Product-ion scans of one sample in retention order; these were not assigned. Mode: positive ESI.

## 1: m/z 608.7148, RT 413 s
mz,intensity
605.4310,100
606.4350,45
133.0868,44
144.0784,25
247.2079,24
89.0624,24
407.2097,22
451.2346,19
166.0923,17
177.1131,17
291.2349,17
495.2647,17
121.0683,16
365.1446,9
363.1793,9
124.0801,8
210.1177,8
147.0782,7
165.0945,7
188.1063,7
267.1602,6
452.2252,6

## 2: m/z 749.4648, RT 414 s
mz,intensity
749.4593,100
133.0883,10
746.4497,7
247.2100,7
746.9580,6
177.1160,5
291.2357,5
89.0625,4
166.0925,4
747.4651,3
144.0791,3
451.2366,3
407.2087,3
124.0829,2
495.2642,2
165.0928,2
121.0668,2
221.1405,2
102.0695,1
188.1058,1
146.0968,1
747.9642,1

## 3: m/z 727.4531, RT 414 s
mz,intensity
727.4464,100
133.0874,9
724.9414,7
724.4378,7
247.2083,6
177.1155,5
291.2361,5
89.0621,4
144.0795,4
725.4454,3
166.0928,3
451.2383,3
407.2100,2
188.1051,2
121.0673,2
124.0820,2
165.0915,2
495.2639,2
147.0828,2
725.9454,2
155.1028,1
102.0702,1

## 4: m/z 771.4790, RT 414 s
mz,intensity
771.4731,100
133.0885,10
768.4640,7
768.9771,6
247.2094,5
177.1152,5
291.2358,4
769.4791,4
144.0789,4
89.0617,4
166.0934,4
407.2100,3
188.1064,3
451.2395,2
121.0668,2
495.2614,2
147.0828,2
210.1196,2
146.0976,2
427.1138,1
248.2131,1
292.2391,1

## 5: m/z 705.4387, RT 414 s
mz,intensity
365.1413,100
705.4321,23
366.1447,19

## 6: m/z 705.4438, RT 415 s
mz,intensity
365.1440,100
705.4376,75
366.1478,19
702.4276,5
133.0893,5
247.2109,4
702.9327,4
89.0629,3

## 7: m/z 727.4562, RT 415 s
mz,intensity
727.4505,100
133.0885,8
724.4413,6
247.2113,6
724.9454,5
291.2387,4
177.1163,4
725.4474,3
89.0628,3
166.0940,3
451.2385,3
144.0797,3
121.0677,2
495.2650,2
407.2130,2
165.0942,2
221.1431,1
188.1062,1
147.0841,1
102.0723,1
124.0834,1
210.1226,1

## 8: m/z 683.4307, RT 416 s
mz,intensity
683.4234,100
680.4150,7
366.1474,7
133.0890,7
680.9175,6
365.1446,6
247.2112,5
291.2373,4
177.1170,3
681.4198,3
121.0678,3
89.0627,3
337.1125,2
451.2382,2
144.0809,2
407.2124,2
338.1138,2
166.0936,2
165.0950,1
367.1507,1
147.0840,1
221.1428,1

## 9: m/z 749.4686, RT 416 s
mz,intensity
749.4641,100
133.0883,8
746.4549,6
247.2107,5
746.9619,5
177.1160,4
89.0617,4
144.0803,4
291.2389,4
166.0939,3
747.4760,3
451.2397,3
188.1093,2
407.2126,2
495.2658,2
165.0930,2
121.0686,2
221.1418,2
147.0825,1
210.1217,1
124.0842,1
146.0973,1

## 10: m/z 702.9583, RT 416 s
mz,intensity
365.1439,100
133.0887,29
247.2110,19
291.2383,17
177.1167,15
144.0804,12
89.0620,10
366.1483,9
166.0936,8
407.2133,8
451.2397,8
121.0674,7
165.0944,7
495.2645,5
221.1436,5
147.0845,5
188.1073,5
102.0702,5
210.1230,5
124.0848,4
163.0769,3
292.2434,3

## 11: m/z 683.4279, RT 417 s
mz,intensity
683.4246,100
680.4159,6
133.0891,6
680.9188,5
366.1481,5
247.2104,4
365.1443,4
89.0630,3
291.2389,3
681.4205,3
144.0803,3
177.1159,3
166.0948,3
451.2392,2
121.0686,2
407.2129,2
337.1133,2
165.0942,2
338.1136,1
495.2696,1
147.0819,1
124.0847,1

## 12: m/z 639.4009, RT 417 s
mz,intensity
639.3976,100
636.3881,9
636.8915,6
133.0893,5
247.2109,4
177.1170,3
637.3925,3
291.2385,3
144.0810,3
89.0628,2
121.0676,2
451.2401,2
407.2161,1
495.2708,1
166.0947,1
147.0846,1
221.1442,1
124.0841,1
102.0698,1
188.1069,1
637.8965,1
165.0946,1

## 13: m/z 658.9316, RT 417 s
mz,intensity
133.0892,100
247.2108,85
177.1163,56
291.2391,47
144.0800,43
89.0626,41
451.2397,34
166.0940,30
407.2140,29
121.0688,27
165.0955,26
365.1446,24
221.1437,23
147.0830,22
495.2664,20
188.1080,19
124.0842,17
248.2154,15
292.2393,12
363.1852,11
102.0706,11
155.1028,10

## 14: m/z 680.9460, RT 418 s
mz,intensity
365.1441,100
337.1135,43
133.0889,28
366.1467,23
247.2104,18
291.2380,12
89.0628,12
177.1165,10
144.0799,9
338.1168,9
451.2388,8
166.0939,8
121.0675,7
407.2139,7
495.2698,6
165.0946,5
188.1079,5
248.2131,4
367.1507,4
337.2137,4
124.0852,4
147.0857,4

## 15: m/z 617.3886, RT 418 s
mz,intensity
617.3837,100
614.3754,9
614.8756,6
133.0890,6
540.0167,5
247.2113,4
615.3754,4
177.1166,3
121.0674,3
89.0623,3
291.2382,2
477.9987,2
165.0948,2
144.0799,2
451.2437,2
558.0251,2
407.2133,2
166.0944,2
147.0831,1
102.0716,1
495.2668,1
476.0045,1

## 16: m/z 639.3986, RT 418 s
mz,intensity
639.3956,100
636.3867,9
133.0892,5
636.8895,5
247.2102,5
177.1167,3
89.0626,3
637.3914,3
121.0674,2
407.2095,2
291.2374,2
144.0795,2
451.2368,2
166.0938,1
102.0703,1
495.2685,1
165.0955,1
248.2156,1
146.0985,1
637.8884,1
149.0999,1
188.1075,1

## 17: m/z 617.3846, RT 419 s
mz,intensity
617.3823,100
614.3723,9
540.0179,6
133.0887,6
614.8749,6
247.2108,5
615.3758,3
89.0627,3
177.1157,3
291.2388,2
558.0283,2
477.9976,2
144.0800,2
121.0675,2
451.2391,2
407.2131,2
495.2660,1
455.9942,1
476.0035,1
413.9828,1
147.0847,1
166.0945,1

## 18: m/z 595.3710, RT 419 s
mz,intensity
595.3683,100
592.3615,10
592.8633,7
133.0888,4
593.3617,4
247.2099,4
89.0629,3
121.0678,3
177.1170,2
451.2386,2
291.2373,2
144.0800,2
407.2147,2
593.6902,2
495.2670,2
166.0945,2
165.0939,1
221.1427,1
124.0835,1
248.2128,1
102.0701,1
552.3159,1

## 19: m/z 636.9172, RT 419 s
mz,intensity
133.0892,100
247.2111,70
177.1162,62
337.1121,58
291.2374,48
89.0629,48
144.0798,44
121.0672,39
407.2128,29
166.0941,28
495.2672,25
451.2389,23
338.1127,22
165.0940,21
147.0837,20
633.4274,20
102.0705,19
210.1203,18
146.0972,16
337.2121,15
149.0985,15
155.1030,15

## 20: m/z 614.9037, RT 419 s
mz,intensity
133.0895,100
319.2314,75
247.2109,71
177.1154,54
121.0681,51
291.2383,35
89.0630,34
144.0807,32
407.2138,31
166.0946,26
451.2413,23
495.2641,20
165.0944,20
539.2917,16
147.0847,16
363.1866,16
188.1082,15
221.1430,14
408.2176,14
124.0844,13
102.0715,11
149.0982,11

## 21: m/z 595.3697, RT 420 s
mz,intensity
595.3680,100
592.3594,11
592.8616,6
133.0887,6
593.3604,4
247.2101,4
177.1165,3
121.0677,3
89.0633,2
451.2419,2
291.2386,2
124.0843,2
495.2679,2
102.0703,1
407.2130,1
144.0813,1
147.0830,1
166.0940,1
165.0944,1
593.6855,1
363.1881,1
248.2102,1

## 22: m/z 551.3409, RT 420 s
mz,intensity
551.3407,100
548.3310,10
549.3325,8
548.8354,6
247.2106,5
133.0884,5
451.2382,4
549.6602,4
177.1169,3
89.0617,3
121.0674,3
166.0946,2
407.2083,2
144.0794,2
495.2658,2
147.0831,2
549.8347,2
291.2376,1
165.0951,1
85.1033,1
363.1840,1
149.0979,1

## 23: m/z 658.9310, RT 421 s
mz,intensity
365.1438,100
133.0891,74
247.2118,62
177.1157,54
89.0620,40
291.2368,37
144.0809,36
166.0947,35
451.2383,29
121.0670,28
407.2120,22
147.0837,21
495.2659,21
165.0918,18
292.2424,17
124.0835,17
102.0712,16
221.1410,14
188.1032,13
366.1463,12
149.0975,12
135.0822,11

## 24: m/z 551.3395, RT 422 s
mz,intensity
551.3397,100
548.3340,11
548.8334,7
121.0673,5
133.0885,5
549.3321,5
89.0624,3
177.1142,3
247.2087,3
549.6572,3
291.2368,2
451.2425,2
407.2073,2
147.0838,2
549.8340,2
144.0768,2
166.0919,1
495.2693,1
549.3857,1
539.2930,1
363.1871,1
277.1013,1

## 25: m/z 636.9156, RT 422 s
mz,intensity
337.1096,100
133.0884,49
247.2096,39
291.2372,32
338.1122,30
177.1159,28
144.0797,28
89.0614,25
121.0667,21
407.2110,19
633.4290,18
147.0828,15
451.2404,15
166.0940,15
165.0955,14
353.2067,13
188.1069,13
221.1433,13
634.4347,13
371.2132,12
495.2641,11
210.1207,10

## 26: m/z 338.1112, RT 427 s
mz,intensity
337.1080,100
338.1101,18
337.2101,5

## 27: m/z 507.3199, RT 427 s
mz,intensity
121.0665,100
505.2965,79
504.2952,75
133.0875,75
177.1120,65
504.8033,56
371.2200,38
85.1029,38
504.3601,36
251.0921,34
243.1199,29
200.1074,25
142.0574,25
171.0658,25

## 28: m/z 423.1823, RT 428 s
mz,intensity
423.1819,100
301.1441,38
420.2830,22
371.2102,15
353.2047,11
302.1459,9
421.2823,5
105.0352,4
372.2217,3
354.2043,3
339.2224,3
180.9872,2
335.1871,2
421.2376,2
207.0556,2
163.0764,2

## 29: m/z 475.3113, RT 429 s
mz,intensity
473.3497,100
475.3108,70
472.3041,21
472.8020,8
133.0862,6
89.0625,3

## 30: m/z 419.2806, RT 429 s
mz,intensity
419.2816,100
163.0765,11
371.2144,10
301.1440,7
353.2004,6
105.0338,5
155.0686,2
417.2640,2
142.0587,2
89.0628,2
416.2491,2

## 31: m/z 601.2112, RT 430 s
mz,intensity
601.2102,100
381.0985,22
233.0808,19
479.1711,8
382.1000,4
480.1779,3
234.0849,2
133.0872,2
599.3679,2
261.1112,1
365.1382,1
89.0624,1
421.1317,1
383.1076,1
177.1149,1
163.0778,1

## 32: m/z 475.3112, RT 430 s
mz,intensity
475.3105,100
473.3492,86
472.8040,21
472.3047,21
133.0894,5
371.2149,3
89.0625,3
251.0791,3

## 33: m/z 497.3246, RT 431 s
mz,intensity
497.3240,100
494.3155,12
494.8170,7
495.3068,6
133.0898,6
89.0584,4
177.1156,3
241.2187,2
333.1912,2
495.8213,2
353.2043,2

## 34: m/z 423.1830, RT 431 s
mz,intensity
423.1826,100
301.1438,31
420.2868,25
371.2145,16
353.2101,11
421.2906,8
372.2195,6
354.2024,5
339.2198,4
302.1496,4
357.2364,4

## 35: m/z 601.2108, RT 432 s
mz,intensity
601.2104,100
381.0982,21
233.0806,18
479.1742,12
382.1020,5
480.1750,3
234.0843,2
133.0881,1
177.1151,1
421.1309,1
365.1403,1
383.1021,1
163.0789,1
261.1090,1
409.1334,1
599.3623,1
481.1753,1

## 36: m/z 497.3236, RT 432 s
mz,intensity
497.3249,100
494.3132,16
494.8140,8
133.0857,7
495.3191,4
177.1123,3
85.1053,3
105.0347,2
89.0608,2
495.2600,2
277.0974,2
472.3027,2
289.1640,2
102.0694,1
144.0801,1
241.2182,1
147.1191,1
415.1895,1

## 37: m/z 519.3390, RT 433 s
mz,intensity
519.3370,100
517.3766,64
516.3286,11
516.8314,8
133.0889,4
177.1168,3
289.1656,2

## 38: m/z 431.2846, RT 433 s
mz,intensity
429.3242,100
431.2857,42
428.2771,37
428.7772,27
277.1003,9
406.7620,4
233.0703,4
429.2350,4
406.2596,3
133.0904,3

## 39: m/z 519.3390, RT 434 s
mz,intensity
519.3382,100
517.3762,47
516.3329,9
516.8313,7
133.0909,5
177.1156,4
89.0610,2
144.0784,2
251.0804,2

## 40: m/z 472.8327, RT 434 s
mz,intensity
177.1162,100
133.0902,69
221.0450,68
470.2914,67
471.3018,57
251.0582,56
239.0530,50
121.0649,45
277.0984,43

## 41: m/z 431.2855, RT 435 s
mz,intensity
429.3243,100
431.2849,65
428.2747,55
428.7753,52
89.0611,8
277.0970,7
406.2617,7
251.0815,7
133.0895,6
105.0360,6
407.0621,6
406.7656,5
197.0117,4
267.0564,4
369.1693,4
189.0414,4
207.0426,4

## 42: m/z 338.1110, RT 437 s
mz,intensity
338.1108,100
207.0559,73
318.2065,64
251.0825,53
277.0970,51
233.0748,42
318.7162,23
321.1282,23
161.0664,22
181.0378,20
145.1008,20
183.0785,20

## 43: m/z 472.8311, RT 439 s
mz,intensity
133.0869,100
450.2883,53
89.0605,52
277.0976,49
177.1163,42
251.0855,40
333.1923,25
121.0615,23
451.2889,21
262.1255,21
102.0680,19
289.1578,18
293.1488,18
471.3056,17

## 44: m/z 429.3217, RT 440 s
mz,intensity
429.3224,100
251.0847,2
89.0617,2
427.3039,2
406.2608,2
277.0948,1
133.0887,1
105.0349,1
274.1823,1
189.0450,1
205.0938,1
233.0738,1

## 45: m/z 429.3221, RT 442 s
mz,intensity
429.3225,100
406.2644,3
251.0840,3
277.0966,3
233.0751,3
183.0826,2
406.7568,2
89.0608,2
207.0527,2
161.0661,2
427.3092,1
240.1159,1
337.1752,1
225.0708,1
259.0897,1

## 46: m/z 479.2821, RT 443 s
mz,intensity
219.0074,100
137.0008,49
191.0113,18
133.0885,12
237.0167,11
349.1459,9
200.9975,9
275.0677,8
477.3239,7
220.0093,7
476.3124,7
283.1781,6
293.0804,5
89.0604,5
177.1134,5
193.0641,4

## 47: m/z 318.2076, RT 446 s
mz,intensity
318.2095,100
251.0828,39
149.0613,36
207.0571,33
277.0990,32
150.0643,28
233.0719,23
205.0946,18
296.1932,16
183.0781,15
161.0652,14
189.0458,13
106.0388,11
225.0660,10
163.0281,10
181.0408,10
151.0666,9
227.1053,9
105.0346,9
252.0919,7
303.1125,7
145.0180,7

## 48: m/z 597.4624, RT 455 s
mz,intensity
595.2582,100
133.0880,27
375.1459,27
89.0613,19
473.2184,13
177.1152,8
595.2033,8
376.1493,6
183.2142,6
595.3572,5
221.1389,5
594.3365,4
85.1016,4
261.1117,4
594.3732,4
595.3990,3
474.2197,3

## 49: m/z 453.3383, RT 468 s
mz,intensity
451.2697,100
453.3405,12
395.2075,9
205.1590,9
163.1146,6
233.1569,4

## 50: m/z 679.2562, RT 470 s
mz,intensity
365.1380,100
677.4836,69
337.1066,50
366.1408,28
338.1093,12

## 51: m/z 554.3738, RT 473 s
mz,intensity
554.3758,100
551.3843,8

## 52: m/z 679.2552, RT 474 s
mz,intensity
365.1375,100
337.1069,51
677.4839,43
366.1426,23
338.1072,9
367.1445,4

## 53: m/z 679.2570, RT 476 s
mz,intensity
365.1377,100
337.1068,49
677.4858,37
366.1411,29
338.1079,9

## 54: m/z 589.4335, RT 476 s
mz,intensity
411.3640,100
589.4325,81
412.3684,25
413.3697,3
429.3745,3

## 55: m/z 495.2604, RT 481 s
mz,intensity
495.2574,100
493.3313,65
439.1974,29
383.1257,12
440.1950,9
492.3302,5

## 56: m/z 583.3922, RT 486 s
mz,intensity
583.3970,100
483.3616,3
580.3540,3

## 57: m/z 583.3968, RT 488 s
mz,intensity
583.3958,100
580.3805,5
227.1287,3

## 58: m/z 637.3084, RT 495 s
mz,intensity
581.2459,100
637.3082,40
393.0877,38
525.1838,31
582.2496,31
337.0252,28
526.1848,10
147.1184,8
394.0914,6
583.2517,6
469.1223,5
239.0487,4
338.0276,4

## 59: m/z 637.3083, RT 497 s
mz,intensity
581.2460,100
637.3085,37
393.0883,36
525.1838,33
582.2496,33
337.0240,29
526.1851,8
147.1178,8
394.0913,7
583.2498,6
469.1190,6
239.0477,5
338.0286,4
295.1123,3

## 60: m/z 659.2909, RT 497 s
mz,intensity
659.2899,100
657.4608,12
136.0665,5
601.3160,4

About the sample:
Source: Homo sapiens
Acquired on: maXis
Preparation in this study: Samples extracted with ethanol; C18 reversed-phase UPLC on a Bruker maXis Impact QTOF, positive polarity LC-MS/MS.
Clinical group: healthy late preterm infant
Method: C18 RP-UPLC maXis Impact positive mode
Material: skin swab
Accession: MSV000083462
